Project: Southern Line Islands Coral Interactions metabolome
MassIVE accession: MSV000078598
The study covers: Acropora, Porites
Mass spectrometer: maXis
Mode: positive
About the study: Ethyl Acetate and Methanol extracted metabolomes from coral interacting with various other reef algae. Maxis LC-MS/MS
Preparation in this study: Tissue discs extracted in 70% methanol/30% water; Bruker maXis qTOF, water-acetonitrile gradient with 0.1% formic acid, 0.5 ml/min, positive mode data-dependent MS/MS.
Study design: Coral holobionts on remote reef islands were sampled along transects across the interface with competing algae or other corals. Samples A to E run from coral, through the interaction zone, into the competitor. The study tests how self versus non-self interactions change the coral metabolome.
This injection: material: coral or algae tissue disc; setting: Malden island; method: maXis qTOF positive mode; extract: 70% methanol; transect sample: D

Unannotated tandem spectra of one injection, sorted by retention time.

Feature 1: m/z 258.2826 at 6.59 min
57.0018 18
118.9204 83
120.9555 17
132.9910 17
136.9316 100
153.1150 18
154.9405 67
171.1048 19
217.9438 17
256.2081 22

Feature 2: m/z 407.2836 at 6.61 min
77.9104 49
83.9176 44
100.0925 44
163.0786 44
185.0406 47
233.0736 56
242.2817 44
349.1813 53
389.2658 100
390.3028 44

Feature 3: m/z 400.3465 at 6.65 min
117.0683 38
136.9308 54
179.9740 41
192.9613 43
228.9720 41
247.1045 41
289.1584 40
293.2261 44
296.2960 100
340.1623 41

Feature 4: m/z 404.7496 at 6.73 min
104.1065 100
129.0680 71
158.1553 29
283.2568 61
294.2349 30
298.0318 39
301.0749 29
346.9465 28
389.2680 87
390.2686 30

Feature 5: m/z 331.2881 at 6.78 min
91.0563 48
110.1056 48
117.0672 83
129.0721 69
130.0747 50
143.0854 57
157.1001 100
184.0763 63
208.0001 53
210.9666 75

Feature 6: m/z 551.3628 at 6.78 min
194.9678 54
241.0047 64
251.1433 64
252.0408 100
270.0647 70
385.2337 53
438.3204 54
449.2677 55
493.2441 77
549.3099 64

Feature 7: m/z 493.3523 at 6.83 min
104.1087 65
116.1072 53
322.1521 41
354.2008 32
361.7178 35
437.2601 38
482.3559 53
490.3820 100
491.3102 48
493.3484 34

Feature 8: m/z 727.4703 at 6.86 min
112.0799 59
333.1385 100
387.1753 49
407.1649 58
436.1286 52
445.2662 51
479.2457 49
522.2867 50
525.1745 53
570.1780 53

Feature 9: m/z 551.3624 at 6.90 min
165.0518 38
195.1157 38
247.1604 45
252.9545 38
286.3083 81
287.0850 41
301.1442 100
306.2316 45
477.1302 44
549.3833 48

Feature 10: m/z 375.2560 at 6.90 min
131.0857 87
135.0830 96
153.0202 93
161.1274 100
177.1241 93
193.0552 83
202.9947 85
263.0596 85
264.1745 98
301.1365 85

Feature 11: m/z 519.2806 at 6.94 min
270.3144 19
271.1310 100
271.3161 4
272.1343 15
273.1453 10

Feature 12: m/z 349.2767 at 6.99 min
107.0848 57
119.0869 57
123.0827 62
129.0702 33
143.0912 31
151.0802 43
163.1500 32
174.0729 41
179.1422 100
235.1296 32

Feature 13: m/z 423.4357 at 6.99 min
115.0750 20
125.0946 19
131.0039 19
140.1436 100
226.0151 19
253.1227 19
339.8943 18
343.1974 19
367.2237 19
407.3902 20

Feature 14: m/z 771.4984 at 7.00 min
97.0634 20
243.9515 24
333.1452 18
375.2553 18
421.0897 24
422.2954 17
424.2855 20
569.7462 21
601.1467 19
771.4871 100

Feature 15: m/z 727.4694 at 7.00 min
210.1259 11
363.1654 16
397.8060 13
419.1723 12
422.3363 12
484.3093 14
490.1964 13
594.3101 14
613.0091 10
727.4626 100

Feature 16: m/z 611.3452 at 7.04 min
270.3138 76
301.1399 38
309.1015 33
333.1434 50
335.1255 100
336.1301 56
348.2784 39
567.3325 41
609.3845 50
611.3392 49

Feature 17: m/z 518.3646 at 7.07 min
104.1069 58
153.0241 26
270.3126 100
273.1724 30
316.9971 29
375.1848 30
429.2652 35
448.2961 28
459.2849 95
513.3566 28

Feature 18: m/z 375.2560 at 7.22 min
121.0760 71
123.0087 60
123.0440 61
182.9890 61
187.0090 68
227.2017 57
249.1045 100
253.0912 63
261.1293 60
315.2628 60

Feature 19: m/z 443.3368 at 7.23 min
109.1039 45
128.9911 54
194.1609 47
207.1133 47
213.0966 100
231.0579 44
233.1260 75
372.3141 47
385.2710 54
443.3393 93

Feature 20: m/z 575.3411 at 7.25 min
115.0750 4
127.1464 4
297.1428 31
297.1849 4
298.1492 6
299.1620 100
300.1636 16
301.1399 7
301.2054 5
402.2044 4

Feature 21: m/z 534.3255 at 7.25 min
98.0601 14
224.9959 13
317.1596 14
367.3127 22
389.2618 14
423.1874 14
429.2717 25
447.2857 100
474.5302 15
531.3875 18

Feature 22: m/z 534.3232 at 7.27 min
207.9980 24
273.1449 19
285.1436 28
286.3101 23
373.2398 20
429.2747 22
440.2534 20
447.2854 100
448.2898 31
531.3812 29

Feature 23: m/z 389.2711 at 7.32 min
146.1043 83
149.0224 96
179.0685 91
205.0531 98
227.0545 91
229.0472 87
274.1499 81
276.1770 92
300.9746 91
325.3465 100

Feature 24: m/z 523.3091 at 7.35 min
98.1016 7
155.0099 12
184.0718 10
223.0776 7
251.1950 7
273.0407 8
273.1447 100
274.1480 40
521.3434 23
523.3035 9

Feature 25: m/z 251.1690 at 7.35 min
91.0567 100
94.0461 44
98.9768 45
113.0642 44
118.0705 50
121.0717 50
148.9861 47
154.9430 53
160.0734 55
232.9466 53

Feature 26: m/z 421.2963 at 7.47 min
121.1025 35
122.1055 39
133.1084 39
265.1468 35
305.1087 35
336.7102 36
343.1429 48
403.2823 100
419.2860 49
419.2917 63

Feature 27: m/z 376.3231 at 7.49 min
124.0485 78
130.9973 72
137.0918 78
182.1260 100
225.1545 75
231.1701 84
250.0640 78
263.1682 72
309.1608 92
374.3006 75

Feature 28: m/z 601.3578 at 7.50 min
164.9292 4
186.8591 4
244.0851 3
299.1601 55
300.1635 15
301.1337 4
325.1775 100
326.1797 32
327.1805 9
376.8321 4

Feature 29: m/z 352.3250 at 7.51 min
93.0699 50
107.0846 53
109.1020 100
119.0825 55
134.0972 56
163.1372 51
182.9592 47
197.0528 47
197.0975 49
203.1452 50

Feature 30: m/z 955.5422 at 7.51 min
262.9791 8
325.1769 100
326.1799 29
377.2611 8
425.2985 8
653.3480 10
653.3904 11
654.3471 12
827.6019 8
953.6368 12

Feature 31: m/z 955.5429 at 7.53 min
124.9989 5
128.9617 7
199.1118 5
221.2530 5
325.1761 100
326.1806 19
520.8010 6
653.3469 17
654.3528 6
803.3400 6

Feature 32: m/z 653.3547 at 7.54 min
300.9160 37
325.1754 100
349.2235 40
349.2808 82
350.1635 41
404.1469 41
409.1719 44
533.1836 37
594.3261 53
635.3045 38

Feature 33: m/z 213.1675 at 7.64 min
115.0578 47
128.0611 100
128.9820 37
129.0701 96
130.0738 54
137.0985 33
141.0708 47
142.0782 60
143.0861 38
155.0854 48

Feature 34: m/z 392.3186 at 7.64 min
104.0557 35
133.0184 45
135.0068 32
136.0708 40
234.1234 34
246.9792 35
251.1568 33
276.1904 100
300.2222 32
390.2676 67

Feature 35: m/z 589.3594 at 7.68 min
155.0866 22
164.0660 25
221.1405 23
287.1649 41
287.3148 26
313.1354 22
325.1769 100
326.1754 30
432.1066 22
587.5849 22

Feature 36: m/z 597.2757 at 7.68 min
250.9016 52
292.2308 71
293.1369 84
315.1143 53
325.1801 89
326.1793 67
392.1575 57
463.2904 54
553.2804 100
597.2672 78

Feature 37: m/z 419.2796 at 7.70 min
151.1413 44
168.0108 50
293.1330 38
309.1231 100
311.2679 38
321.2097 40
331.2716 38
359.2617 41
397.2662 42
417.2914 53

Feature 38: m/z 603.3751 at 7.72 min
184.0865 7
301.1411 10
301.1779 15
303.1952 11
305.2056 9
325.1755 100
326.1841 27
347.1876 7
353.2252 7
561.3971 7

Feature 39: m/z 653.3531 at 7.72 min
190.1300 44
323.1856 54
349.1752 65
351.1765 56
355.2227 69
374.3055 93
531.3268 62
557.2924 59
575.3140 54
653.3443 100

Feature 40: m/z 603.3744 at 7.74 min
119.0892 5
121.0673 6
137.0614 5
268.0713 5
301.1763 15
302.2148 5
325.1760 100
326.1796 18
488.8186 5
601.3646 5

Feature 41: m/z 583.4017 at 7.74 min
157.1134 27
247.2080 27
280.1208 28
325.1807 36
326.1741 28
420.1513 26
486.1731 25
520.9332 28
550.8088 28
583.3969 100

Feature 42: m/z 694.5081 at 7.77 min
97.0321 31
262.1779 59
263.1893 32
274.1040 29
325.1726 49
334.2163 31
391.1792 43
392.3169 100
404.1671 29
658.3763 29

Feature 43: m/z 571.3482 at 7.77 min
193.0808 43
267.1114 100
272.1443 39
273.0605 36
281.1042 37
283.1669 36
284.1659 37
325.1783 74
354.1984 41
507.3762 37

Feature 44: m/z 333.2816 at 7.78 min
97.0458 25
125.1280 30
175.0328 24
190.0561 22
191.0829 28
194.0784 21
196.0959 23
200.0961 31
224.1285 100
274.2260 22

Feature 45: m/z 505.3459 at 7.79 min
112.9880 69
151.1121 70
195.1049 77
209.0772 100
211.1718 74
325.1853 73
361.1393 70
420.9756 76
422.8235 73
503.3672 70

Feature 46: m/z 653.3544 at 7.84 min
325.1754 46
349.1254 29
349.2085 25
351.2521 29
353.1966 21
549.3386 27
575.3113 29
593.3121 33
635.3311 35
653.3462 100

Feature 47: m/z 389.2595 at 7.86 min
128.9880 100
174.9879 67
181.1226 56
251.0813 63
252.1547 69
294.1494 61
308.1122 56
330.2473 70
387.2149 61
387.2463 75

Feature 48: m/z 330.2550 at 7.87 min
104.0659 79
116.0742 70
121.1008 100
135.1196 70
175.1380 73
187.1451 71
201.1306 77
229.0985 67
287.2102 63
289.1530 63

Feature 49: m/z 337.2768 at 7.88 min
121.1030 25
171.1162 28
179.1273 27
185.0897 28
193.1195 31
196.0847 37
224.1266 100
225.1268 35
275.1661 25
277.1771 25

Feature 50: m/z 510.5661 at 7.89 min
104.1125 32
130.0785 24
141.0417 26
166.1637 26
179.0687 38
184.0700 38
254.2798 34
392.2917 27
472.7849 26
510.5613 100

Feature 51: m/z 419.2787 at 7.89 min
123.0418 38
123.0837 42
125.0991 36
146.9814 38
153.0535 36
221.0844 36
305.2334 39
307.3687 47
361.2716 39
419.2772 100

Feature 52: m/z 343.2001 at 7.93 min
105.0019 61
105.0712 66
119.0841 100
123.0814 66
131.0859 62
163.1093 65
168.0391 60
243.0911 59
272.9319 74
295.1845 72

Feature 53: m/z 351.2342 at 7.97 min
97.1025 21
123.0796 59
137.1100 20
145.1075 23
179.1415 100
180.8091 20
185.0785 27
193.9193 23
292.2032 20
331.2097 24

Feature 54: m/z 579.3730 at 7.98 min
121.0964 12
249.1860 12
264.1422 14
291.1970 13
301.1457 13
301.1760 100
302.1776 15
497.4270 15
577.2954 16
577.4572 14

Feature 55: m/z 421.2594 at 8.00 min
99.0460 22
107.0842 23
153.0551 42
165.0852 22
193.0612 22
242.9204 24
359.2525 23
401.3068 24
419.2736 100
419.3216 34

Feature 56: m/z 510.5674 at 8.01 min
137.0612 69
155.0106 52
161.0982 59
249.1830 52
254.2733 52
258.2848 52
331.3077 56
367.1435 65
507.3138 100
508.3355 72

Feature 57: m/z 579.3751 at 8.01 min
109.0643 56
205.1329 89
213.1138 60
224.1786 58
247.1482 53
254.0798 55
301.1804 100
346.7090 58
401.0955 58
579.3702 66

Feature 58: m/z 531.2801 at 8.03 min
119.0838 100
120.0913 82
135.0161 53
193.0558 49
215.1263 50
253.1504 50
263.1342 50
317.2306 51
320.1940 50
359.2579 50

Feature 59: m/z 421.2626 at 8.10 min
153.0557 71
156.0968 53
184.0051 42
190.1216 47
221.1165 40
225.1359 50
282.9889 51
364.3569 41
377.2260 42
419.2759 100

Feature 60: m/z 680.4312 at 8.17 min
231.1729 63
270.9694 64
271.1135 66
318.1389 68
344.1236 61
363.1656 61
376.2454 70
376.3225 100
449.2908 67
538.1855 62

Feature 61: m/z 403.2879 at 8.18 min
121.0980 29
151.1513 29
195.1774 28
279.1191 32
328.2722 29
369.2155 41
370.2129 52
385.2751 100
388.2500 31
401.2986 38

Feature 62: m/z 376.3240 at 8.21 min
98.9821 100
147.1094 55
185.1331 58
191.0673 100
193.0477 62
201.1647 58
214.1294 86
217.1162 52
346.2502 55
374.3777 54

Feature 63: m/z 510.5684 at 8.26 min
140.0718 63
163.1449 64
181.1252 64
280.1871 93
282.3213 100
283.3241 72
286.3074 65
375.2961 69
492.5540 74
507.3318 95

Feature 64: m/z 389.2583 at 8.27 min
72.9196 31
123.9397 22
129.0928 20
178.0924 20
258.2752 20
271.0544 23
335.8553 21
345.1975 40
363.2109 20
389.2527 100

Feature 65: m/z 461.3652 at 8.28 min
109.0332 58
109.1022 48
165.0972 49
279.1156 48
355.2472 66
389.2567 53
435.2696 61
444.3456 73
459.3474 100
461.3595 86

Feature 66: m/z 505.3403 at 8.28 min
155.0680 60
175.0670 71
197.0810 59
313.6993 61
361.1695 59
414.3051 70
418.3010 62
442.2953 68
503.3573 100
503.4095 74

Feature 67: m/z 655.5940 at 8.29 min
123.0396 15
171.1001 12
176.0955 15
226.9527 15
271.1071 12
336.2191 13
337.1646 15
339.2845 100
342.3795 13
350.1645 13

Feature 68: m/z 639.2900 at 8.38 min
151.1073 18
190.1880 21
281.1278 27
552.2722 100
553.2676 24
608.2490 20
636.3873 27
637.2514 22
637.4066 24
639.2847 26

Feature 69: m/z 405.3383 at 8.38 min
54.9973 69
136.0697 58
250.1797 59
250.2245 60
263.1184 60
266.1682 100
322.2205 59
344.2236 59
403.2747 80
403.3217 85

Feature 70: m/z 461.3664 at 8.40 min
123.0794 100
123.1147 69
171.0351 80
213.0444 70
252.1739 75
275.1398 68
313.1991 96
361.2681 68
459.3503 99
461.3674 97

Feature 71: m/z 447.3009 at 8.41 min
131.0041 59
187.0064 62
189.1299 63
195.0624 62
264.0975 56
303.1959 62
355.2482 63
377.2443 100
402.2410 66
445.3330 88

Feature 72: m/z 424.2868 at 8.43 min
137.1313 41
161.0975 40
191.0728 39
216.1290 43
296.1946 43
297.8376 43
313.2031 100
331.2184 43
342.8255 39
371.2268 60

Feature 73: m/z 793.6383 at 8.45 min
206.1511 16
221.1738 70
222.1810 24
236.1620 39
250.1770 100
251.1820 32
266.1721 34
362.3037 21
406.2914 25
408.3051 31

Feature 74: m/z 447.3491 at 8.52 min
249.1795 55
268.1923 55
317.1924 55
359.2589 65
375.3229 59
377.2418 100
385.2718 63
389.3017 60
445.3171 81
445.3676 97

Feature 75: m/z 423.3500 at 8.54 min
98.9809 55
107.0803 50
151.1123 50
193.0976 49
295.2091 50
295.3425 50
403.2598 50
421.2195 54
421.2825 73
423.3440 100

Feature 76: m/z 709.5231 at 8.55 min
266.1680 13
321.1341 13
322.1457 12
341.6733 11
356.2525 11
376.2614 10
377.2421 100
378.2436 44
379.2429 14
706.5016 14

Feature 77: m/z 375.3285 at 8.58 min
117.0217 41
139.0114 47
187.1096 40
193.0862 50
207.0788 42
240.1706 38
263.1245 39
263.1600 46
292.1627 44
375.3231 100

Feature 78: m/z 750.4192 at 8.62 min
111.0835 18
193.0861 18
252.0660 18
311.1800 17
423.3429 19
709.3815 100
710.3881 63
711.3816 64
712.3876 38
747.2869 22

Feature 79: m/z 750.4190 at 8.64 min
202.0830 18
220.9394 16
275.1198 16
395.2538 16
423.3497 16
709.3843 100
710.3809 50
711.3765 62
712.3860 33
748.5274 20

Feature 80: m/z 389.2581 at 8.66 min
109.1008 75
123.0817 70
172.1197 90
198.0911 80
205.1162 85
281.0711 76
289.1466 75
303.2271 71
370.1861 100
387.2522 80

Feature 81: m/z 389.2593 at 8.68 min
103.0534 84
121.0959 86
148.0718 93
175.1093 100
186.1121 91
186.9248 100
237.1179 89
261.1528 89
277.1409 93
387.2247 96

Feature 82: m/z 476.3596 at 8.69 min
231.1066 20
361.2597 18
403.1971 27
403.3196 19
435.3224 100
436.3203 27
453.3347 21
473.2659 21
473.3948 35
474.3962 28

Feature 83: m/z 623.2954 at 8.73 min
235.1355 19
545.2495 23
546.2626 19
573.2338 38
605.2729 67
606.2723 94
620.4432 27
621.3428 26
621.4178 85
623.2867 100

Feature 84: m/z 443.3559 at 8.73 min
123.0394 66
123.1123 100
135.0345 77
195.1074 96
247.1606 61
247.2013 61
248.1472 61
267.0876 71
295.3177 62
441.3516 82

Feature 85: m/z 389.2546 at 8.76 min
119.0847 16
201.1192 15
243.0229 16
248.8721 15
249.1234 15
282.9557 17
301.0955 15
373.2784 16
387.2461 15
389.2508 100

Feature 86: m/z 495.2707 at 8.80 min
156.1667 51
158.9640 100
165.1645 42
175.1485 48
208.1629 53
284.1657 43
289.0886 56
390.2953 47
492.3513 45
492.5126 43

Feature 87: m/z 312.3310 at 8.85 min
119.0890 73
124.0083 100
124.0793 96
136.9866 79
174.0229 79
181.1600 75
185.0949 80
217.1217 68
227.1084 91
269.2747 75

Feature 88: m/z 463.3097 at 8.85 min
127.0431 26
193.0806 24
203.1821 26
209.0770 24
210.1893 21
423.3224 31
461.2712 40
461.3176 33
461.3650 29
463.3056 100

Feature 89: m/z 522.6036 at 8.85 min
179.1058 92
189.1077 92
211.0761 90
221.1137 81
221.1670 100
223.1070 80
319.0562 93
360.8779 80
439.2600 90
520.3721 81

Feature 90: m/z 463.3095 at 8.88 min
127.0724 75
211.0964 64
219.1030 69
237.1604 63
319.1940 64
323.1425 67
351.1758 84
371.2585 64
461.2420 100
461.3463 67

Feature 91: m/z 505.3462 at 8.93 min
180.1114 28
188.1101 28
248.2101 29
291.2278 38
445.2539 40
447.4741 32
485.3894 40
503.3339 55
503.3612 64
503.4095 100

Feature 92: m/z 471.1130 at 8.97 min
123.1168 35
172.1121 100
286.0393 39
315.2166 35
333.2560 34
404.2027 43
412.3445 31
413.3359 34
432.3911 32
471.1088 65

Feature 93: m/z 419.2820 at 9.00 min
104.9652 35
123.0439 35
123.1167 62
137.0122 33
191.8601 37
251.0905 38
259.0626 40
293.1363 41
360.1485 33
419.2768 100

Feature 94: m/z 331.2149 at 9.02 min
113.0599 76
158.0727 80
159.0877 84
192.1249 100
193.0806 73
271.2118 82
273.1523 76
274.1137 86
275.1219 92
295.1914 82

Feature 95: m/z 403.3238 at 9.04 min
177.0608 73
209.1202 71
233.1136 58
237.0532 60
333.1871 61
341.2446 100
345.1840 66
346.8759 62
359.2391 57
401.2989 86

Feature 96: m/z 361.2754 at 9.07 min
109.0936 20
123.0787 33
128.9845 22
151.1073 20
175.0750 22
179.1432 100
205.0820 20
205.1504 20
209.0745 20
233.1929 21

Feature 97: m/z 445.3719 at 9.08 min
132.0997 47
158.9694 47
213.1285 46
229.1559 44
247.1686 49
303.2060 45
362.2862 45
429.3268 43
443.2711 54
443.3538 100

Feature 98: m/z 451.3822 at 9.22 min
98.1311 33
101.0567 47
123.0783 46
177.1684 30
304.2466 31
325.1744 30
413.2645 46
448.2972 32
449.2643 100
449.2942 93

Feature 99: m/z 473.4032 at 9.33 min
115.0750 48
135.0023 48
279.1588 56
385.2241 80
412.2859 51
415.3508 53
417.3728 80
471.2463 68
471.3517 100
471.3816 74

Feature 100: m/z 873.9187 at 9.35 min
264.0908 6
401.3109 5
434.2523 6
534.5670 7
536.5737 100
537.5807 54
538.5922 36
539.6013 12
601.5762 6
871.5917 7
